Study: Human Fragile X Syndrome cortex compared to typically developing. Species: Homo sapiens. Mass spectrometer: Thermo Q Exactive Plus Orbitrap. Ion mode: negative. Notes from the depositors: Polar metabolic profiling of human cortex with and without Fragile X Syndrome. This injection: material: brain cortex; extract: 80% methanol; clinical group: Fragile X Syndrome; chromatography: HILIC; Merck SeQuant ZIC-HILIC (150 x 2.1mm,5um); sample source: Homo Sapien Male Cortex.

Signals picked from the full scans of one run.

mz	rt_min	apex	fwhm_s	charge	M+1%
231.098	8.02	2.1e6	21	1	9
292.072	8.02	1.4e6	15	1	9
116.070	8.02	4.2e5	13	-	-
171.005	8.04	6.8e6	20	1	4
197.021	8.04	1.7e6	20	1	6
346.056	8.04	7.5e5	23	1	12
226.048	8.04	3.8e5	19	1	7
318.096	8.05	2.1e6	20	-	-
256.095	8.07	2.1e6	20	1	9
202.071	8.07	1.0e6	16	1	9
383.100	8.07	3.5e5	14	1	13
88.039	8.11	2.2e7	7	1	4
89.023	8.11	9.8e6	10	-	-
208.985	8.14	3.9e5	26	-	-
387.165	8.14	3.0e6	13	1	13
165.040	8.16	1.3e7	16	1	6
89.023	8.19	7.7e6	6	-	-
142.998	8.19	1.2e6	24	-	-
88.039	8.21	2.5e7	11	1	3
130.061	8.21	7.5e6	17	1	4
76.969	8.21	8.2e5	10	-	-
94.979	8.23	2.3e6	14	-	-
283.114	8.23	1.1e6	13	1	8
218.067	8.26	4.2e6	20	1	8
144.066	8.28	7.2e5	6	1	13
298.113	8.30	7.2e5	13	1	10
109.039	8.30	6.3e5	6	-	-
129.018	8.30	4.2e5	28	-	-
101.071	8.30	3.3e5	13	-	-
319.078	8.31	3.3e5	13	-	-
145.061	8.33	5.7e7	16	1	6
195.050	8.33	1.3e7	14	1	7
127.050	8.33	6.4e6	16	1	5
144.066	8.33	1.2e6	9	-	-
121.028	8.33	3.4e5	63	-	-
299.025	8.33	3.3e5	13	1	6
89.023	8.35	9.3e6	18	1	3
128.034	8.35	5.6e6	14	-	-
112.050	8.35	2.7e6	33	-	-
294.029	8.35	7.9e5	14	1	9
126.002	8.35	6.9e5	6	-	-
167.043	8.35	4.9e5	18	-	-
146.058	8.35	4.2e5	16	-	-
115.002	8.35	3.4e5	6	-	-
188.056	8.38	2.8e7	16	1	8
170.045	8.38	9.5e5	16	1	10
76.969	8.38	9.3e5	13	-	-
157.122	8.38	8.2e5	206	-	-
106.040	8.38	7.0e5	11	-	-
313.113	8.38	5.1e5	11	1	17
109.039	8.38	4.6e5	9	-	-
145.067	8.38	3.7e5	14	-	-
161.045	8.40	2.7e6	17	-	-
131.045	8.40	6.4e5	13	1	6
79.956	8.42	5.6e5	17	-	-
292.059	8.42	3.7e5	10	1	8
124.006	8.45	2.0e7	17	1	2
87.007	8.45	1.3e6	7	-	-
200.056	8.45	6.6e5	18	1	10
116.070	8.45	4.5e5	20	-	-
94.979	8.47	2.3e6	11	-	-
300.040	8.47	7.4e5	9	1	11
271.004	8.47	6.9e5	14	-	-
379.069	8.47	4.1e5	11	1	14
175.024	8.49	4.8e7	13	1	7
93.033	8.49	1.4e6	6	-	-
114.018	8.49	4.5e5	6	-	-
359.043	8.50	1.9e6	9	1	15
358.047	8.50	5.2e5	9	-	-
76.969	8.52	9.0e5	17	-	-
174.016	8.52	7.2e5	23	-	-
78.958	8.54	4.4e5	6	-	-
88.039	8.56	3.1e6	6	-	-
431.091	8.59	7.7e5	18	1	14
350.073	8.59	6.3e5	11	1	16
174.030	8.61	8.1e5	23	-	-
112.050	8.64	2.2e6	11	-	-
78.958	8.64	8.3e5	6	-	-
132.029	8.64	5.9e5	7	-	-
88.039	8.66	5.2e6	6	-	-
96.968	8.66	8.4e5	11	-	-
106.040	8.68	3.9e5	6	-	-
306.077	8.71	6.5e6	26	-	-
94.979	8.71	2.2e6	6	-	-
93.033	8.71	1.3e6	10	-	-
78.958	8.71	1.0e6	4	-	-
174.060	8.71	4.0e5	14	-	-
382.101	8.73	3.5e5	27	-	-
307.080	8.73	6.4e5	27	1	16
115.002	8.75	2.6e6	24	-	-
182.058	8.75	7.7e5	30	-	-
244.059	8.75	4.1e5	27	-	-
174.046	8.78	1.9e6	24	-	-
148.049	8.78	3.5e5	21	-	-
88.039	8.80	7.6e6	7	-	-
128.034	8.80	7.0e6	27	1	5
102.055	8.80	5.6e6	27	1	6
156.029	8.80	3.6e6	28	-	-
112.050	8.80	2.3e6	11	-	-
112.039	8.80	2.0e6	6	-	-
96.968	8.80	1.0e6	18	-	-
116.070	8.80	4.9e5	37	-	-
174.040	8.82	3.0e8	28	1	7
146.045	8.82	3.9e7	25	1	6
130.050	8.82	2.2e7	23	-	-
214.048	8.82	1.5e7	21	1	5
132.029	8.82	3.2e6	8	-	-
104.034	8.82	5.6e5	27	-	-
78.958	8.85	1.1e6	11	-	-
168.027	8.85	4.4e5	30	-	-
114.018	8.87	6.3e6	27	-	-
174.033	8.87	1.8e6	25	-	-
175.037	8.87	1.3e6	25	-	-
131.053	8.87	1.2e6	17	-	-
174.052	8.90	1.0e6	16	-	-
173.965	8.90	5.9e5	18	-	-
196.022	8.90	3.8e5	27	-	-
174.048	8.94	2.0e6	28	-	-
112.050	8.94	1.7e6	7	-	-
157.122	8.94	8.8e5	28	-	-
676.093	8.94	4.8e5	24	-	-
74.023	8.94	4.0e5	23	-	-
174.025	8.94	3.9e5	6	-	-
112.039	8.97	2.0e6	6	-	-
93.033	8.99	1.4e6	6	-	-
174.050	8.99	7.0e5	13	-	-
174.115	8.99	4.7e5	13	-	-
300.049	8.99	4.5e5	24	-	-
89.023	9.01	7.1e6	9	-	-
371.071	9.01	7.2e5	24	-	-
112.039	9.04	1.5e6	7	-	-
174.055	9.04	3.4e5	11	-	-
217.083	9.06	5.0e5	21	-	-
239.115	9.06	4.0e6	18	1	11
426.023	9.09	5.5e5	23	-	-
157.122	9.11	8.0e5	6	-	-
171.006	9.11	4.5e5	23	-	-
329.060	9.11	3.3e5	10	1	14
73.028	9.13	3.3e5	7	-	-
132.029	9.16	1.2e7	24	1	4
247.093	9.16	6.5e5	23	-	-
89.023	9.18	6.4e6	7	-	-
94.979	9.18	2.3e6	7	-	-
73.028	9.23	5.1e5	6	-	-
273.038	9.23	2.4e6	20	1	9
606.075	9.25	7.1e5	22	1	21
89.023	9.28	7.2e6	6	-	-
117.018	9.28	4.5e6	20	-	-
94.979	9.28	2.5e6	10	-	-
76.969	9.28	9.4e5	26	-	-
102.055	9.28	6.4e5	20	-	-
274.105	9.28	5.8e5	22	1	11
203.067	9.28	3.6e5	19	1	7
140.011	9.30	5.9e5	6	-	-
73.028	9.30	5.4e5	6	-	-
147.029	9.35	2.3e6	19	-	-
78.958	9.35	1.0e6	7	-	-
96.968	9.37	5.6e5	6	-	-
89.023	9.40	6.0e6	7	-	-
129.018	9.40	8.8e5	25	-	-
87.007	9.40	3.6e5	12	-	-
78.958	9.42	2.3e6	4	-	-
233.078	9.42	8.2e5	13	1	10
258.038	9.42	4.9e5	17	1	8
191.019	9.47	6.9e5	23	-	-
239.016	9.47	5.2e5	13	-	-
253.050	9.48	3.3e5	13	-	-
96.968	9.49	5.2e6	6	-	-
140.011	9.54	3.8e6	20	1	2
106.040	9.54	4.8e5	9	-	-
78.958	9.57	1.0e7	7	-	-
89.023	9.57	6.2e6	7	-	-
229.012	9.57	1.9e6	15	1	6
237.988	9.57	4.0e5	16	-	-
326.989	9.62	3.3e5	13	-	-
116.070	9.64	3.4e5	35	-	-
112.050	9.66	1.5e6	41	1	5
78.958	9.69	1.8e7	12	-	-
130.086	9.69	7.4e5	19	-	-
76.969	9.69	7.2e5	9	-	-
102.055	9.69	4.9e5	9	-	-
96.968	9.71	2.6e7	12	-	-
89.023	9.71	6.9e6	10	1	4
357.000	9.71	3.7e5	30	-	-
194.946	9.74	1.0e7	27	-	-
158.924	9.74	9.9e5	27	-	-
176.935	9.76	9.3e6	27	1	0
112.050	9.76	1.3e6	6	-	-
414.846	9.77	2.0e6	14	1	5
292.924	9.79	9.7e5	25	-	-
512.823	9.79	7.2e5	15	-	-
96.968	9.81	2.4e7	12	1	0
78.958	9.81	1.7e7	13	-	-
134.016	9.81	7.7e5	10	-	-
76.969	9.81	6.9e5	7	-	-
221.060	9.83	3.6e6	19	1	8
112.050	9.88	1.2e6	6	-	-
133.013	9.91	1.9e7	22	1	5
115.002	9.91	2.3e6	20	1	5
314.906	9.91	3.6e5	29	-	-
445.053	9.91	4.7e5	17	1	14
333.059	9.93	2.9e6	24	1	9
76.969	9.93	7.2e5	12	-	-
261.028	9.93	3.8e5	28	-	-
112.050	9.95	1.4e6	4	-	-
334.880	9.95	1.2e6	22	-	-
387.010	9.96	5.2e5	12	1	9
78.958	9.98	8.8e6	14	-	-
216.928	9.98	4.6e5	42	-	-
87.007	9.98	3.5e5	13	-	-
289.033	9.98	3.9e6	13	1	9
560.141	9.98	5.6e5	11	-	-
254.913	10.00	2.9e6	10	-	-
314.880	10.00	5.3e5	10	-	-
311.169	10.00	4.0e5	20	-	-
236.902	10.01	2.4e6	11	-	-
325.184	10.01	4.3e5	23	1	21
89.023	10.03	6.1e6	6	-	-
193.035	10.03	4.0e5	16	-	-
565.048	10.03	2.7e6	13	1	18
321.063	10.03	1.7e6	10	1	11
96.968	10.05	1.4e7	10	-	-
76.969	10.05	7.1e5	7	-	-
320.067	10.05	4.0e5	11	-	-
272.000	10.05	3.5e5	11	-	-
174.946	10.07	3.1e6	14	-	-
277.033	10.07	2.8e6	11	1	7
285.019	10.07	6.0e5	10	1	8
87.007	10.07	4.6e5	13	-	-
251.052	10.07	4.4e5	24	-	-
179.055	10.10	1.5e7	17	1	7
161.045	10.10	1.4e6	19	1	7
234.913	10.10	8.0e5	13	-	-
319.044	10.10	7.5e5	14	1	10
102.055	10.10	5.2e5	9	-	-
482.102	10.10	3.8e5	17	1	17
299.015	10.10	3.6e5	17	1	9
395.064	10.10	5.2e5	14	1	16
401.060	10.12	3.7e6	17	1	14
367.105	10.12	1.5e6	10	1	14
146.045	10.12	9.4e5	23	1	6
189.051	10.12	7.0e5	16	1	7
359.120	10.12	6.6e5	11	1	15
252.924	10.12	4.0e5	14	-	-
366.109	10.12	3.6e5	10	-	-
306.077	10.13	4.2e5	19	-	-
135.029	10.14	2.1e6	23	-	-
184.985	10.14	2.1e6	24	-	-
96.008	10.14	4.2e5	7	-	-
89.023	10.17	6.6e6	11	-	-
112.050	10.17	1.3e6	9	-	-
128.034	10.17	1.3e6	27	-	-
303.083	10.19	3.0e7	23	1	12
285.073	10.19	1.9e7	22	1	12
443.017	10.19	6.4e5	24	1	16
152.985	10.22	3.7e5	20	-	-
362.051	10.24	7.6e5	20	-	-
157.122	10.29	8.2e5	87	-	-
106.040	10.29	6.3e5	13	-	-
425.081	10.29	3.0e6	22	1	15
489.077	10.31	9.4e5	22	-	-
563.114	10.34	5.1e5	20	-	-
112.050	10.36	1.6e6	140	-	-
130.086	10.36	7.8e5	67	-	-
88.039	10.36	5.1e5	54	-	-
116.070	10.36	3.3e5	39	-	-
607.175	10.36	7.3e5	20	1	25
89.023	10.38	7.3e6	7	-	-
133.013	10.41	6.0e5	12	-	-
102.055	10.43	4.8e5	6	-	-
125.023	10.46	4.0e5	28	1	7
205.035	10.48	2.4e6	33	1	8
275.089	10.48	1.3e6	27	1	12
106.040	10.53	5.3e5	13	-	-
89.023	10.55	5.9e6	6	-	-
76.969	10.55	7.7e5	50	-	-
271.057	10.56	5.3e5	15	1	13
94.979	10.58	2.1e6	68	-	-
289.068	10.58	7.4e5	14	1	11
102.055	10.58	4.9e5	10	-	-
259.022	10.65	3.5e6	20	1	7
78.958	10.65	1.3e6	12	-	-
89.023	10.68	5.9e6	12	-	-
106.040	10.72	5.9e5	7	-	-
94.979	10.75	2.0e6	25	-	-
78.958	10.80	1.3e6	6	-	-
236.023	10.80	7.0e5	16	1	8
166.974	10.80	4.3e5	22	-	-
611.145	10.80	2.9e6	19	1	25
305.069	10.82	4.6e5	19	-	-
89.023	10.87	5.8e6	9	-	-
261.073	10.89	6.3e5	16	1	10
247.057	10.94	6.2e5	15	1	8
229.046	10.94	4.1e5	15	1	9
89.023	10.99	6.0e6	9	-	-
102.055	10.99	4.9e5	23	-	-
96.959	11.02	4.2e6	6	-	-
442.017	11.04	4.5e5	22	1	13
129.018	11.07	3.4e5	7	-	-
102.055	11.09	4.3e5	16	-	-
106.040	11.14	5.5e5	15	-	-
174.040	11.16	7.7e5	6	-	-
96.959	11.19	8.5e6	6	-	-
89.023	11.19	5.4e6	7	-	-
194.927	11.19	1.2e6	12	-	-
173.008	11.19	6.9e5	20	1	8
294.994	11.19	5.8e5	20	1	5
174.937	11.19	3.8e5	22	-	-
372.971	11.19	5.4e5	20	-	-
191.019	11.21	1.8e7	23	1	7
111.008	11.21	2.2e6	23	1	6
216.909	11.21	7.4e5	18	-	-
129.018	11.21	5.3e5	15	1	6
138.970	11.26	8.4e5	22	1	2
96.968	11.26	6.4e5	16	-	-
118.941	11.26	3.5e5	25	-	-
98.955	11.28	3.8e5	16	-	-
94.979	11.31	2.2e6	32	-	-
89.023	11.33	5.8e6	19	-	-
88.039	11.33	3.5e5	6	1	6
102.055	11.38	5.2e5	82	-	-
78.958	11.41	5.0e5	6	-	-
78.958	11.46	5.4e5	19	-	-
174.040	11.48	3.4e5	89	-	-
89.023	11.58	5.3e6	4	1	3
96.968	11.58	5.6e5	7	-	-
88.039	11.58	3.6e5	10	-	-
89.023	11.65	5.0e6	7	-	-
96.968	11.70	5.5e5	7	-	-
78.958	11.82	4.2e5	6	-	-
89.023	11.84	4.4e6	12	-	-
96.968	11.92	4.8e5	12	-	-
78.958	11.94	3.9e5	13	-	-
237.007	12.01	5.7e5	16	1	8
129.018	12.01	3.3e5	19	1	5
96.968	12.06	4.1e5	6	-	-
96.968	12.23	3.9e5	7	-	-
78.958	12.23	3.5e5	7	-	-
88.039	12.23	3.5e5	20	-	-
106.040	12.26	8.3e5	10	-	-
166.053	12.28	3.3e5	26	-	-
106.040	12.45	8.3e5	6	-	-
230.151	12.48	5.9e5	25	-	-
96.968	12.50	3.5e5	28	-	-
89.023	12.62	4.1e6	15	-	-
302.052	12.63	2.5e6	16	1	13
240.051	12.63	7.3e5	13	1	11
320.062	12.65	3.4e6	16	1	12
342.044	12.65	4.1e5	17	1	15
145.097	12.67	1.9e6	28	1	7
89.023	12.77	4.0e6	12	-	-
94.979	12.84	2.2e6	79	-	-
102.055	12.86	3.8e5	9	-	-
89.023	13.03	4.4e6	20	-	-
94.979	13.08	2.4e6	20	-	-
131.082	13.13	1.1e6	10	-	-
131.081	13.23	1.4e6	10	1	6
195.086	13.23	3.9e5	29	1	9
173.104	13.25	4.2e6	26	1	7
102.055	13.28	4.2e5	41	-	-
88.039	13.28	3.8e5	111	-	-
154.946	13.30	1.2e6	181	-	-
106.040	13.32	4.4e5	12	-	-
172.957	13.35	2.2e6	190	-	-
76.969	13.35	8.6e5	236	-	-
94.979	13.37	2.3e6	13	-	-
232.925	13.40	4.1e5	155	-	-
89.023	13.42	3.5e6	6	-	-
166.053	13.57	3.4e5	7	-	-
89.023	13.64	4.3e6	20	-	-
102.055	13.66	3.8e5	6	-	-
166.053	13.66	3.4e5	9	-	-
106.040	13.69	6.3e5	9	-	-
106.040	13.88	6.7e5	6	-	-
166.053	13.88	3.7e5	10	-	-
102.055	13.88	3.6e5	7	-	-
89.023	13.91	4.2e6	6	-	-
89.023	13.96	4.3e6	6	-	-
102.055	13.96	3.9e5	12	-	-
107.035	13.98	3.8e5	16	-	-
166.053	13.98	3.3e5	6	-	-
109.040	14.01	3.3e5	10	1	6
106.040	14.05	1.1e6	9	1	6
166.053	14.22	3.6e5	18	-	-
94.979	14.42	2.2e6	50	-	-
102.055	14.42	3.3e5	34	-	-
166.053	14.57	3.6e5	13	-	-
106.040	14.74	1.0e6	6	-	-
106.040	14.83	8.9e5	10	-	-
166.053	14.86	3.9e5	13	-	-
89.023	14.88	4.2e6	7	-	-
94.979	14.91	2.1e6	12	-	-
166.053	14.96	3.7e5	7	-	-
112.050	15.05	1.3e6	124	-	-
88.039	15.05	3.8e5	39	-	-
89.023	15.08	4.4e6	12	-	-
106.040	15.08	8.3e5	10	-	-
166.053	15.13	4.0e5	9	-	-
106.040	15.20	1.0e6	7	1	8
102.055	15.20	4.2e5	34	-	-
